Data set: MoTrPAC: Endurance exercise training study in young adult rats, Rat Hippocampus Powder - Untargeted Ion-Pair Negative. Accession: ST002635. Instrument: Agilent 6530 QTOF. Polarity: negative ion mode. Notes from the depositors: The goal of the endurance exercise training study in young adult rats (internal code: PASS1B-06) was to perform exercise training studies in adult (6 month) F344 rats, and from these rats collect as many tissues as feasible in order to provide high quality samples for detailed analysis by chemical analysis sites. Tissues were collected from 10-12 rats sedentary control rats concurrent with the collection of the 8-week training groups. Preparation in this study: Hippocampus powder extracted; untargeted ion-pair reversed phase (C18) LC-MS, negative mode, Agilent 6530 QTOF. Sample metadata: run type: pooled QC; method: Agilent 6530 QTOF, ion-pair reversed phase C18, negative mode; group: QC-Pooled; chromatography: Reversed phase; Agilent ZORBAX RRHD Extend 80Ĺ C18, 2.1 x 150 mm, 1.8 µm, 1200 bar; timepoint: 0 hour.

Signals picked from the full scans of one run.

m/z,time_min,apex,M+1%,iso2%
773.197,9.11,1.1e4,46,17
554.123,9.11,1.0e4,38,-
779.217,9.11,7.0e3,32,-
655.108,9.13,8.2e3,30,19
146.966,9.18,6.2e3,-,-
844.162,9.21,7.1e3,32,-
822.180,9.23,1.4e4,35,-
536.070,9.23,7.9e3,18,-
632.100,9.24,5.9e3,-,-
1055.197,9.24,5.3e3,36,-
421.065,9.26,5.3e3,-,-
846.158,9.28,9.7e3,36,-
824.177,9.28,7.0e3,34,-
1057.194,9.28,6.3e3,38,-
613.140,9.29,1.4e5,27,7
635.122,9.29,6.9e3,-,-
698.118,9.31,7.8e3,32,-
837.088,9.31,7.2e3,29,18
815.105,9.31,6.8e3,33,-
604.070,9.33,1.2e5,19,-
626.052,9.33,9.1e3,22,-
599.195,9.33,5.9e3,32,-
798.066,9.33,5.7e3,31,-
565.048,9.34,2.6e5,17,5
587.030,9.34,1.7e4,21,-
1192.107,9.34,1.2e4,36,-
1179.196,9.34,5.4e3,51,24
1131.103,9.36,2.5e4,39,15
1170.125,9.36,2.1e4,38,-
1153.084,9.36,1.1e4,38,13
1172.129,9.38,5.4e4,34,13
1194.111,9.38,1.4e4,40,15
762.078,9.39,1.6e4,22,-
784.060,9.39,6.2e3,31,-
801.101,9.39,5.3e3,42,-
705.999,9.39,4.9e3,31,-
606.075,9.41,5.5e5,21,6
628.056,9.41,1.9e4,24,8
643.117,9.41,9.5e3,26,-
803.103,9.43,2.9e4,31,10
